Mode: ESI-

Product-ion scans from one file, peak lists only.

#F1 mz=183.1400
<m_z>179.205</m_z>
<height>1.000</height>

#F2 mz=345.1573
<m_z>109.029 151.027 160.977 183.142 188.120 207.894 238.149 255.038 257.009 274.849</m_z>
<height>0.719 0.553 0.211 1.000 0.605 0.290 0.351 0.438 0.307 0.395</height>

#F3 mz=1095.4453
<m_z>255.028 283.026 298.049 299.056 443.099 503.118</m_z>
<height>0.017 0.142 0.854 1.000 0.035 0.508</height>

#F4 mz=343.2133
<m_z>151.027 160.977 171.098 183.142 188.120 207.894 212.067 225.158 238.149 274.849</m_z>
<height>0.428 0.163 0.190 1.000 0.469 0.224 0.218 0.218 0.272 0.306</height>

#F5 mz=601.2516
<m_z>101.032 113.022 125.023 147.052 152.017 161.045 165.133 175.079 179.065 179.146 193.061 194.924 211.153 224.111 256.057 282.216 283.029 290.186 290.861 299.044 313.036 314.044 318.062 323.104 329.080 338.974 352.065 353.993</m_z>
<height>0.069 0.048 1.000 0.056 0.068 0.048 0.063 0.061 0.088 0.050 0.111 0.179 0.095 0.063 0.049 0.042 0.130 0.053 0.052 0.049 0.225 0.125 0.046 0.061 0.069 0.065 0.046 0.066</height>

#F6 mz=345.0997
<m_z>109.029 255.038 257.009</m_z>
<height>1.000 0.610 0.427</height>

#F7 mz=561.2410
<m_z>116.035 131.035 132.044 142.069 144.043 146.073 150.095 153.109 154.081 157.076 158.056 168.107 172.093 174.029 175.087 203.085 212.092 219.076 243.044 255.026 255.138 271.026 283.026 298.048 298.929 299.020 308.189 437.246</m_z>
<height>0.327 0.570 0.328 0.113 0.134 0.070 0.126 0.067 0.122 0.677 0.074 0.099 0.060 0.080 0.287 1.000 0.128 0.150 0.067 0.149 0.064 0.267 0.233 0.117 0.069 0.150 0.075 0.069</height>

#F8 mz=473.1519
<m_z>113.041 114.020 119.049 130.089 131.046 133.051 135.032 149.042 152.016 189.069 228.089 239.038 247.033 248.059 304.299 323.818 392.715</m_z>
<height>0.637 0.454 0.059 1.000 0.333 0.562 0.471 0.053 0.046 0.042 0.038 0.041 0.057 0.047 0.056 0.083 0.045</height>

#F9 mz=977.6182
<m_z>101.023 113.025 127.002 183.143 221.050 239.169 291.211 298.058 299.124 301.041 309.206 327.056 327.218 328.225 345.152 469.343 503.113 513.265 535.206 623.357 763.461 781.445 805.434 806.451 823.445 823.554 824.456 845.428</m_z>
<height>0.519 0.853 1.000 0.127 0.125 0.320 0.125 0.824 0.145 0.215 0.187 0.145 0.813 0.154 0.125 0.519 0.168 0.237 0.182 0.252 0.229 0.134 0.161 0.178 0.679 0.133 0.355 0.206</height>

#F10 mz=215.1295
<m_z>131.922 163.984 198.464 212.687</m_z>
<height>1.000 0.574 0.882 0.662</height>

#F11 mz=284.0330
<m_z>117.042 119.010 133.027 141.033 143.058 145.029 148.015 154.046 155.048 157.032 159.049 167.053 171.043 182.024 182.040 183.041 185.024 195.053 198.037 199.045 210.033 211.039 223.041 226.029 227.035 239.033 255.027 267.025</m_z>
<height>0.141 0.103 0.097 0.162 0.167 0.089 0.715 0.230 0.169 0.198 0.091 0.283 0.418 0.082 0.542 0.805 0.137 0.365 0.173 0.607 0.224 1.000 0.192 0.161 0.837 0.350 0.389 0.249</height>

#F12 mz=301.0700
<m_z>107.014 108.025 116.066 135.055 151.012 171.048 216.856 228.039 255.026 256.031 257.037 271.049 297.099</m_z>
<height>0.695 0.206 0.260 0.122 1.000 0.111 0.183 0.141 0.134 0.137 0.176 0.798 0.260</height>
